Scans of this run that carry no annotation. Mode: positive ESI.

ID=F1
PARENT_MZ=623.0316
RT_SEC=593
ProductMz               Relative intensity (%)
269.938                 13
289.944                 15
331.953                 25
333.946                 12
351.961                 21
393.971                 44
413.977                 24
415.973                 21
455.989                 29
475.996                 28
477.989                 49
540.006                 71
558.016                 24
623.031                 100
END

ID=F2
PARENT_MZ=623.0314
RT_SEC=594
ProductMz               Relative intensity (%)
289.943                 29
291.938                 13
331.954                 32
351.958                 16
353.954                 15
393.971                 53
413.978                 29
415.975                 27
455.986                 31
475.995                 34
477.990                 43
540.006                 83
558.014                 41
623.031                 100
END

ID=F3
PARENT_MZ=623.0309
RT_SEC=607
ProductMz               Relative intensity (%)
269.940                 14
289.944                 20
290.929                 14
331.955                 34
351.960                 27
393.970                 45
413.978                 28
415.973                 18
455.987                 28
475.994                 33
477.989                 44
540.007                 80
558.016                 28
623.032                 100
END

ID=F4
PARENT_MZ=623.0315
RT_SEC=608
ProductMz               Relative intensity (%)
125.992                 22
289.946                 17
331.954                 31
351.960                 24
393.971                 65
413.976                 34
415.971                 31
455.986                 40
457.984                 18
475.996                 46
477.989                 44
540.006                 77
558.019                 38
623.033                 100
END

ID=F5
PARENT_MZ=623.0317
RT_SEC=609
ProductMz               Relative intensity (%)
125.992                 15
289.944                 18
290.926                 14
331.954                 26
351.962                 22
393.970                 35
413.978                 26
415.971                 25
455.989                 26
475.994                 29
477.989                 40
540.008                 85
558.015                 23
623.032                 100
END

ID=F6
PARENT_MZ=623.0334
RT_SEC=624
ProductMz               Relative intensity (%)
269.939                 17
289.943                 28
291.938                 20
331.955                 31
351.960                 31
393.971                 43
413.977                 40
415.974                 23
455.988                 29
475.995                 42
477.990                 45
540.007                 92
558.017                 39
623.031                 100
END

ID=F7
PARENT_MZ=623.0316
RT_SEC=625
ProductMz               Relative intensity (%)
269.938                 20
289.944                 28
331.955                 32
351.961                 25
393.971                 53
413.978                 31
415.974                 29
455.987                 38
457.984                 15
475.996                 38
477.989                 41
540.008                 83
558.015                 41
623.032                 100
END

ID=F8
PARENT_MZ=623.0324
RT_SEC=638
ProductMz               Relative intensity (%)
269.937                 18
289.944                 25
331.953                 43
351.960                 28
393.971                 45
413.974                 24
415.970                 24
455.989                 33
475.996                 34
477.990                 61
540.007                 88
558.016                 35
623.031                 100
END

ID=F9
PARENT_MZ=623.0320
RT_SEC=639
ProductMz               Relative intensity (%)
289.943                 18
291.940                 17
331.954                 23
351.960                 23
393.971                 46
413.977                 37
415.971                 19
455.987                 22
475.993                 36
477.989                 37
540.006                 94
541.009                 17
558.017                 31
623.031                 100
END

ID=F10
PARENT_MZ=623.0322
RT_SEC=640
ProductMz               Relative intensity (%)
269.937                 15
289.943                 26
291.939                 15
331.955                 26
351.960                 27
393.971                 48
413.977                 21
415.974                 23
455.987                 34
475.996                 36
477.990                 55
540.005                 95
558.019                 32
623.031                 100
END

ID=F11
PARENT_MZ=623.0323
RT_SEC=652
ProductMz               Relative intensity (%)
289.944                 26
290.926                 20
331.955                 32
333.950                 21
351.960                 24
393.971                 54
413.975                 34
415.973                 31
455.988                 37
475.996                 37
477.991                 56
540.006                 100
558.019                 36
623.033                 91
END

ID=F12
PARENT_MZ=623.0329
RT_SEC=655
ProductMz               Relative intensity (%)
125.992                 15
289.943                 22
291.938                 19
331.955                 30
351.960                 22
393.970                 37
413.978                 29
415.974                 25
455.988                 28
475.995                 42
477.991                 46
540.006                 100
558.017                 38
623.033                 97
END

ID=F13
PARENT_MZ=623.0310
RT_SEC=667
ProductMz               Relative intensity (%)
125.990                 22
289.944                 21
331.954                 38
351.962                 26
393.970                 40
413.978                 24
415.973                 28
455.988                 23
475.993                 28
477.990                 44
540.006                 84
558.018                 33
623.031                 100
END

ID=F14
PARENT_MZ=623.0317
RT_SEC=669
ProductMz               Relative intensity (%)
269.938                 19
289.944                 21
291.938                 17
331.954                 25
351.962                 24
393.970                 51
413.978                 31
415.972                 22
455.988                 27
475.995                 35
477.989                 55
540.006                 87
558.018                 37
623.031                 100
END

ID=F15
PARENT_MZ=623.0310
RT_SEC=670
ProductMz               Relative intensity (%)
125.992                 12
289.944                 24
331.953                 39
333.952                 17
351.960                 25
393.971                 46
413.978                 40
415.976                 26
455.989                 29
475.994                 26
477.989                 43
540.007                 78
558.020                 31
623.032                 100
END

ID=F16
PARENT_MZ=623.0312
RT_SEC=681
ProductMz               Relative intensity (%)
269.938                 15
289.945                 19
331.953                 27
351.961                 14
353.958                 14
393.973                 39
413.978                 28
415.971                 21
455.988                 20
475.993                 34
477.990                 33
540.006                 60
558.014                 24
623.033                 100
END

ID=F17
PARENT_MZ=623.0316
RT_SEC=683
ProductMz               Relative intensity (%)
125.991                 17
269.938                 25
289.942                 25
331.954                 33
351.960                 23
393.971                 47
413.978                 36
415.974                 31
455.988                 30
475.994                 39
477.990                 54
540.007                 91
558.017                 39
623.031                 100
END

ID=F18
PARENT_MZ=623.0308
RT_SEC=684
ProductMz               Relative intensity (%)
125.991                 16
289.944                 21
290.927                 18
331.954                 40
351.960                 23
393.971                 42
413.977                 24
415.974                 25
455.989                 32
475.994                 32
477.991                 33
540.008                 82
558.019                 25
623.031                 100
END

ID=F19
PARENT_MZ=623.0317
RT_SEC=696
ProductMz               Relative intensity (%)
269.938                 16
289.945                 18
291.940                 18
331.954                 20
351.960                 26
393.971                 47
413.977                 30
415.973                 24
455.987                 36
475.991                 26
477.990                 45
540.007                 77
558.019                 23
623.032                 100
END

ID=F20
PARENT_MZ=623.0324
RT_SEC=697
ProductMz               Relative intensity (%)
125.992                 18
289.944                 21
291.939                 16
331.955                 34
351.959                 21
393.971                 50
413.975                 35
415.973                 21
455.987                 33
475.997                 41
477.991                 46
540.008                 100
558.018                 29
623.031                 88
END

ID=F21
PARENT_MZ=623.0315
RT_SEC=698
ProductMz               Relative intensity (%)
125.992                 19
289.943                 27
331.954                 48
351.963                 23
393.970                 57
413.977                 35
415.971                 24
455.988                 50
475.994                 40
477.990                 61
540.005                 100
558.016                 41
623.032                 93
END

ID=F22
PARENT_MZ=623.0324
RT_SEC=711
ProductMz               Relative intensity (%)
125.991                 16
269.941                 15
274.933                 12
331.954                 33
351.960                 21
393.971                 39
413.978                 33
415.973                 26
455.989                 26
475.994                 36
477.989                 43
540.006                 87
558.017                 32
623.032                 100
END

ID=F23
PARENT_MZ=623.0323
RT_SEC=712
ProductMz               Relative intensity (%)
269.938                 17
290.928                 16
331.954                 30
351.960                 28
353.957                 16
393.972                 44
413.978                 31
415.973                 20
455.988                 36
475.993                 29
477.992                 42
540.008                 86
558.020                 31
623.030                 100
END

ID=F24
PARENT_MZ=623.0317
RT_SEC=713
ProductMz               Relative intensity (%)
269.935                 24
289.943                 22
290.929                 19
331.953                 29
351.962                 20
393.971                 44
413.978                 52
415.972                 22
455.985                 42
475.993                 46
477.991                 51
540.006                 96
558.016                 40
623.031                 100
END

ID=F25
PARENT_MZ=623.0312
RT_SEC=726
ProductMz               Relative intensity (%)
331.958                 34
351.960                 19
393.972                 49
413.977                 19
415.972                 32
455.987                 34
475.995                 33
477.990                 47
540.008                 82
558.017                 36
623.032                 100
END

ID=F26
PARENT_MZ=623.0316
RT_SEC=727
ProductMz               Relative intensity (%)
289.943                 16
329.957                 13
331.954                 37
351.959                 27
393.970                 40
413.978                 38
415.971                 19
455.987                 25
457.984                 15
475.997                 22
477.990                 46
540.005                 69
558.019                 32
623.030                 100
END

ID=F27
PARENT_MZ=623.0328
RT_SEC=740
ProductMz               Relative intensity (%)
125.991                 16
269.936                 18
289.944                 23
291.939                 17
331.953                 32
351.959                 23
393.971                 44
413.977                 31
455.988                 37
475.994                 32
477.990                 52
540.007                 96
558.017                 33
623.032                 100
END

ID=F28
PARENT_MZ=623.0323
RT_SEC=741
ProductMz               Relative intensity (%)
289.944                 19
331.954                 28
351.961                 22
393.971                 44
413.975                 20
455.987                 24
475.994                 24
477.990                 45
540.008                 72
558.021                 29
623.030                 100
END

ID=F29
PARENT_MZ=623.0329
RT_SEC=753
ProductMz               Relative intensity (%)
393.970                 34
415.973                 18
455.990                 35
475.995                 25
477.990                 31
540.006                 69
558.016                 23
623.030                 100
END

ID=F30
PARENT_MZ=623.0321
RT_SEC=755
ProductMz               Relative intensity (%)
289.942                 32
331.955                 37
351.960                 20
393.971                 55
413.976                 36
415.975                 35
455.986                 36
475.994                 37
477.989                 51
540.009                 94
558.015                 43
623.032                 100
END

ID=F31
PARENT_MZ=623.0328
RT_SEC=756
ProductMz               Relative intensity (%)
289.942                 19
393.969                 42
413.977                 29
415.973                 20
455.988                 23
475.993                 26
477.990                 53
540.008                 68
558.016                 31
623.031                 100
END

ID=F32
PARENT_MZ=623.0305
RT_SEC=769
ProductMz               Relative intensity (%)
289.945                 28
331.953                 29
351.962                 23
393.971                 45
413.976                 33
415.974                 29
455.988                 33
475.997                 27
477.990                 44
540.007                 99
558.019                 31
623.030                 100
END

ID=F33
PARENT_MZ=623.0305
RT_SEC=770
ProductMz               Relative intensity (%)
290.928                 19
331.955                 29
351.961                 23
393.970                 45
413.977                 22
415.972                 23
455.988                 27
475.992                 34
477.988                 39
540.008                 67
558.014                 27
623.031                 100
END

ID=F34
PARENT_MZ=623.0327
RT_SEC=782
ProductMz               Relative intensity (%)
331.957                 32
393.970                 35
413.977                 22
455.987                 27
475.992                 44
477.991                 49
540.007                 78
558.020                 38
623.030                 100
END

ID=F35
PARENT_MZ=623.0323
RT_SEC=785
ProductMz               Relative intensity (%)
289.942                 21
331.956                 36
351.960                 30
393.973                 34
413.979                 33
415.975                 25
455.987                 31
475.995                 36
477.992                 48
540.007                 99
558.018                 40
623.031                 100
END

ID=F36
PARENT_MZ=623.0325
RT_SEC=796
ProductMz               Relative intensity (%)
125.992                 18
269.937                 17
289.942                 29
331.954                 31
393.969                 40
413.977                 27
455.986                 29
475.995                 31
477.990                 46
540.006                 86
558.017                 32
623.031                 100
END

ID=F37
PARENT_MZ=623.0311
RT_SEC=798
ProductMz               Relative intensity (%)
125.990                 18
289.944                 22
331.954                 33
393.972                 39
413.979                 23
415.974                 25
455.987                 36
475.995                 31
477.989                 49
540.005                 87
558.016                 35
623.032                 100
END

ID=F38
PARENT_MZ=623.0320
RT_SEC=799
ProductMz               Relative intensity (%)
290.928                 19
331.954                 32
351.960                 23
393.970                 37
413.977                 36
455.987                 29
475.993                 29
477.990                 50
540.006                 95
558.015                 33
623.031                 100
END

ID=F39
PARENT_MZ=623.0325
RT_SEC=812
ProductMz               Relative intensity (%)
269.936                 24
289.945                 28
331.953                 36
351.958                 23
393.970                 47
413.979                 20
415.971                 30
455.987                 27
475.994                 36
477.991                 47
540.006                 84
558.018                 42
623.032                 100
END

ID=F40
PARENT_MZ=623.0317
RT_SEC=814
ProductMz               Relative intensity (%)
125.991                 18
289.946                 18
331.953                 39
393.968                 40
413.978                 23
415.973                 21
455.986                 29
475.994                 31
477.992                 52
540.004                 86
558.017                 31
623.033                 100
END

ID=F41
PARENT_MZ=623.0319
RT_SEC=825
ProductMz               Relative intensity (%)
289.943                 23
331.953                 30
393.970                 43
413.976                 27
415.972                 23
455.988                 31
475.994                 34
477.990                 41
540.007                 100
558.019                 36
623.035                 92
END

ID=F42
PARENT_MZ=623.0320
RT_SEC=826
ProductMz               Relative intensity (%)
125.991                 17
269.936                 17
289.944                 19
331.954                 19
351.960                 17
393.972                 42
413.978                 33
415.971                 18
455.988                 22
475.995                 29
477.991                 40
540.007                 78
558.018                 30
623.032                 100
END

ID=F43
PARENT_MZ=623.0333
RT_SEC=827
ProductMz               Relative intensity (%)
331.954                 26
393.971                 41
413.974                 21
415.972                 16
455.985                 24
475.994                 25
477.992                 40
540.006                 81
558.015                 24
623.032                 100
END

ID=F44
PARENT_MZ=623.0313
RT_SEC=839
ProductMz               Relative intensity (%)
289.944                 25
331.954                 21
351.959                 20
393.971                 36
415.972                 19
455.985                 22
475.994                 21
477.990                 36
540.006                 64
558.018                 25
623.032                 100
END

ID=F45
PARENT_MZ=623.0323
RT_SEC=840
ProductMz               Relative intensity (%)
125.993                 26
331.954                 24
351.960                 21
393.972                 41
413.977                 25
415.970                 20
455.987                 25
475.996                 38
477.989                 42
540.006                 83
558.018                 36
623.030                 100
END

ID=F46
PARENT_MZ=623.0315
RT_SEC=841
ProductMz               Relative intensity (%)
331.954                 23
393.972                 32
413.976                 29
415.974                 25
455.983                 29
475.996                 27
477.988                 47
540.006                 68
558.020                 33
623.031                 100
END

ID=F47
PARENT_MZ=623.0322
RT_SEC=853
ProductMz               Relative intensity (%)
331.953                 25
351.962                 20
393.971                 35
413.979                 26
415.972                 22
455.987                 34
475.991                 28
477.989                 43
540.007                 73
558.016                 37
623.031                 100
END

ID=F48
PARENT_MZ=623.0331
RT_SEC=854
ProductMz               Relative intensity (%)
125.991                 18
331.952                 24
393.972                 47
413.976                 25
415.974                 18
455.990                 26
475.993                 33
477.989                 44
540.008                 80
623.032                 100
END

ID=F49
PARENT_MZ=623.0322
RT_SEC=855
ProductMz               Relative intensity (%)
289.945                 26
291.939                 20
331.955                 30
393.971                 39
413.978                 30
475.993                 36
477.989                 47
540.004                 78
558.015                 33
623.034                 100
END

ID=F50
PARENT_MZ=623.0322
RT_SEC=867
ProductMz               Relative intensity (%)
331.954                 21
393.971                 50
413.977                 21
455.989                 29
475.995                 24
477.993                 32
540.005                 72
558.016                 30
623.033                 100
END

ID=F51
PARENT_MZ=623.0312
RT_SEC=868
ProductMz               Relative intensity (%)
331.956                 35
351.960                 41
393.972                 53
413.976                 40
415.973                 30
455.990                 28
477.990                 44
540.008                 78
558.019                 33
623.035                 100
END

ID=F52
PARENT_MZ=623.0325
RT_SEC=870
ProductMz               Relative intensity (%)
269.937                 20
331.953                 34
351.960                 23
393.969                 44
475.998                 25
477.989                 56
540.007                 79
558.016                 28
623.031                 100
END

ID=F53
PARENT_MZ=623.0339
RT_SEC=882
ProductMz               Relative intensity (%)
289.943                 29
393.973                 46
475.995                 60
477.992                 44
540.008                 82
558.017                 39
623.030                 100
END

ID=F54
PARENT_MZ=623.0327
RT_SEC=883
ProductMz               Relative intensity (%)
125.991                 19
289.943                 26
331.954                 29
393.973                 43
413.977                 32
455.988                 41
475.994                 32
477.990                 54
540.006                 92
623.034                 100
END

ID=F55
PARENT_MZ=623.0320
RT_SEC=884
ProductMz               Relative intensity (%)
247.932                 21
289.943                 27
331.954                 28
393.970                 51
455.988                 38
475.993                 42
477.989                 57
540.007                 98
558.017                 30
623.031                 100
END

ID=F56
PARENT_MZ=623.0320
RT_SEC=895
ProductMz               Relative intensity (%)
351.958                 23
393.971                 46
413.978                 32
415.972                 28
455.990                 35
475.995                 35
477.987                 45
540.004                 82
558.016                 31
623.032                 100
END

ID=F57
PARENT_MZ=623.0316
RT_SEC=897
ProductMz               Relative intensity (%)
269.938                 12
289.944                 17
331.955                 18
351.963                 19
393.971                 43
413.975                 18
415.976                 19
455.989                 28
475.995                 26
477.988                 40
540.008                 54
558.023                 21
623.034                 100
END

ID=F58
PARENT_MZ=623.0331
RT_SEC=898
ProductMz               Relative intensity (%)
125.992                 17
331.956                 25
393.972                 42
475.994                 26
477.989                 41
540.008                 69
623.031                 100
END

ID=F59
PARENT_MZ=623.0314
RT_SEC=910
ProductMz               Relative intensity (%)
331.953                 34
393.970                 38
413.978                 29
455.989                 34
475.990                 35
477.990                 31
540.005                 83
558.020                 25
623.032                 100
END

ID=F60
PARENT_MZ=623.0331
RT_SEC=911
ProductMz               Relative intensity (%)
331.953                 38
351.961                 26
393.973                 41
413.977                 28
415.971                 27
455.988                 29
477.992                 52
540.005                 85
558.017                 37
623.032                 100
END

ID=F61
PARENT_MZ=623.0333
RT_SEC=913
ProductMz               Relative intensity (%)
393.971                 39
475.996                 34
477.992                 38
540.006                 91
558.014                 28
623.031                 100
END

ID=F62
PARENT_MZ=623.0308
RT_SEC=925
ProductMz               Relative intensity (%)
289.941                 32
331.954                 31
351.960                 27
393.971                 39
413.979                 32
455.987                 50
477.989                 51
540.006                 100
558.017                 35
623.030                 97
END

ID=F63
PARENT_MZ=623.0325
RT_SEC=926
ProductMz               Relative intensity (%)
331.955                 35
351.960                 27
393.971                 54
413.979                 35
455.988                 34
475.994                 36
477.989                 54
540.007                 83
558.016                 44
623.031                 100
END

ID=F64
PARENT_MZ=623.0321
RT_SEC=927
ProductMz               Relative intensity (%)
331.955                 26
393.969                 33
415.973                 24
455.993                 25
475.993                 26
477.989                 48
540.005                 74
623.032                 100
END

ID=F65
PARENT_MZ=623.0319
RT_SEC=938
ProductMz               Relative intensity (%)
393.971                 58
413.976                 31
415.973                 25
455.989                 40
475.995                 45
477.993                 43
540.007                 94
558.020                 38
623.032                 100
END

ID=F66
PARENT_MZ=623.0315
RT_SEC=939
ProductMz               Relative intensity (%)
331.953                 23
393.971                 49
413.979                 31
455.990                 29
475.993                 44
477.990                 35
540.006                 74
558.018                 24
623.032                 100
END

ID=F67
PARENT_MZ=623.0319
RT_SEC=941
ProductMz               Relative intensity (%)
269.937                 24
289.944                 26
331.954                 50
351.959                 29
393.970                 69
415.970                 34
475.993                 40
477.987                 67
540.006                 89
558.016                 44
623.029                 100
END

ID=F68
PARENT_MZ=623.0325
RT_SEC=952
ProductMz               Relative intensity (%)
331.953                 25
393.970                 37
413.980                 22
415.972                 21
455.987                 24
477.991                 45
540.006                 77
623.031                 100
END

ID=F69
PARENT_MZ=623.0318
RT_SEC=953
ProductMz               Relative intensity (%)
331.955                 28
393.971                 53
413.977                 26
455.983                 26
475.995                 25
477.991                 42
540.007                 80
558.020                 27
623.033                 100
END

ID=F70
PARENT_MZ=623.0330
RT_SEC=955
ProductMz               Relative intensity (%)
393.972                 31
413.980                 25
475.994                 27
477.992                 33
540.006                 67
558.016                 24
623.033                 100
END

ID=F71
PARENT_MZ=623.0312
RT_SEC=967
ProductMz               Relative intensity (%)
393.972                 40
475.997                 47
477.990                 39
540.006                 100
558.019                 35
623.032                 91
END

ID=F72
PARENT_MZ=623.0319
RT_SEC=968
ProductMz               Relative intensity (%)
289.944                 26
331.953                 24
393.972                 37
413.977                 24
455.985                 40
475.995                 47
477.988                 46
540.005                 100
558.017                 34
623.031                 84
END

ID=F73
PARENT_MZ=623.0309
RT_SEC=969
ProductMz               Relative intensity (%)
331.954                 22
393.970                 27
475.995                 24
477.990                 44
540.005                 72
558.016                 27
623.034                 100
END

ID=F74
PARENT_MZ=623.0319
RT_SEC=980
ProductMz               Relative intensity (%)
289.945                 29
331.952                 30
393.971                 67
413.975                 60
415.971                 25
475.994                 52
477.990                 63
540.006                 94
558.020                 36
623.030                 100
END

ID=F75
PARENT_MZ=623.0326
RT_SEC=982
ProductMz               Relative intensity (%)
331.953                 25
393.971                 46
413.975                 36
415.972                 28
455.987                 30
477.991                 48
540.005                 77
623.031                 100
END

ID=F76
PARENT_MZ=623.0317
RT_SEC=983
ProductMz               Relative intensity (%)
393.972                 35
415.975                 29
475.994                 39
477.989                 59
540.006                 83
623.032                 100
END

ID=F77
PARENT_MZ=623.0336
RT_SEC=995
ProductMz               Relative intensity (%)
331.952                 24
393.970                 49
455.987                 27
475.995                 43
477.989                 47
540.006                 83
558.018                 33
623.032                 100
END

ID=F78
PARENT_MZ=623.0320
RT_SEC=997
ProductMz               Relative intensity (%)
125.992                 27
331.953                 38
393.970                 50
415.974                 34
475.994                 29
477.991                 49
540.007                 86
558.015                 31
623.031                 100
END

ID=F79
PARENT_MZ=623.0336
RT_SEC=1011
ProductMz               Relative intensity (%)
331.954                 31
393.970                 33
477.993                 33
540.006                 81
558.013                 47
623.033                 100
END

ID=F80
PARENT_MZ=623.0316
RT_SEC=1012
ProductMz               Relative intensity (%)
475.995                 44
477.987                 34
540.006                 100
623.030                 99
END

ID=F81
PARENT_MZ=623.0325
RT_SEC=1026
ProductMz               Relative intensity (%)
393.971                 49
413.977                 35
475.996                 50
540.004                 89
558.016                 40
623.034                 100
END

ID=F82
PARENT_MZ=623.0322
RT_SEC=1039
ProductMz               Relative intensity (%)
393.970                 49
475.994                 48
477.991                 42
540.007                 95
623.031                 100
END

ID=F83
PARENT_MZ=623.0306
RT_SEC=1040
ProductMz               Relative intensity (%)
351.962                 30
393.972                 49
477.991                 44
540.009                 68
623.033                 100
END

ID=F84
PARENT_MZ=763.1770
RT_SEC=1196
ProductMz               Relative intensity (%)
216.943                 4
763.175                 100
END

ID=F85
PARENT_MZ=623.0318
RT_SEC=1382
ProductMz               Relative intensity (%)
331.955                 28
351.959                 22
393.969                 42
413.978                 31
415.975                 18
455.985                 21
475.993                 28
477.990                 50
540.006                 79
558.016                 48
623.032                 100
END

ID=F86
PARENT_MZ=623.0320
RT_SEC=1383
ProductMz               Relative intensity (%)
269.936                 16
289.943                 18
331.953                 30
351.959                 16
393.969                 41
413.978                 23
455.988                 22
475.993                 29
477.990                 43
540.007                 86
558.015                 33
623.031                 100
END

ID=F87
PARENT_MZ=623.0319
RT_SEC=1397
ProductMz               Relative intensity (%)
125.992                 17
269.937                 16
289.945                 18
331.953                 35
351.962                 20
393.971                 50
413.978                 32
415.974                 23
455.988                 31
475.994                 35
477.991                 50
540.007                 94
558.017                 29
623.032                 100
END

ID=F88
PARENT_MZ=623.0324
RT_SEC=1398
ProductMz               Relative intensity (%)
269.938                 19
289.943                 23
331.956                 29
351.962                 21
353.957                 19
393.971                 51
413.977                 29
415.973                 27
455.987                 40
475.993                 33
477.991                 41
540.007                 88
558.016                 31
623.031                 100
END

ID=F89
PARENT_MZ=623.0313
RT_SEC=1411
ProductMz               Relative intensity (%)
269.937                 19
289.943                 24
290.927                 13
331.955                 42
351.962                 24
393.970                 60
413.977                 32
415.972                 25
455.989                 37
475.994                 36
477.991                 46
540.007                 96
558.017                 36
623.032                 100
END

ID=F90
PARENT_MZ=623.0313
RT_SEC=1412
ProductMz               Relative intensity (%)
269.936                 16
289.944                 24
290.928                 18
331.954                 28
351.961                 21
393.972                 45
413.976                 27
415.974                 28
455.988                 36
475.996                 35
477.989                 49
540.007                 100
558.016                 40
623.032                 99
END

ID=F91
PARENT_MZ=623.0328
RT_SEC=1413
ProductMz               Relative intensity (%)
125.992                 18
289.944                 26
331.955                 27
351.961                 24
393.971                 52
413.977                 30
415.973                 23
455.989                 33
457.983                 18
475.994                 38
477.989                 57
540.007                 99
558.016                 32
623.032                 100
END

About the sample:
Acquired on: impact II
Run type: standard
Method: positive mode, impact II
Study: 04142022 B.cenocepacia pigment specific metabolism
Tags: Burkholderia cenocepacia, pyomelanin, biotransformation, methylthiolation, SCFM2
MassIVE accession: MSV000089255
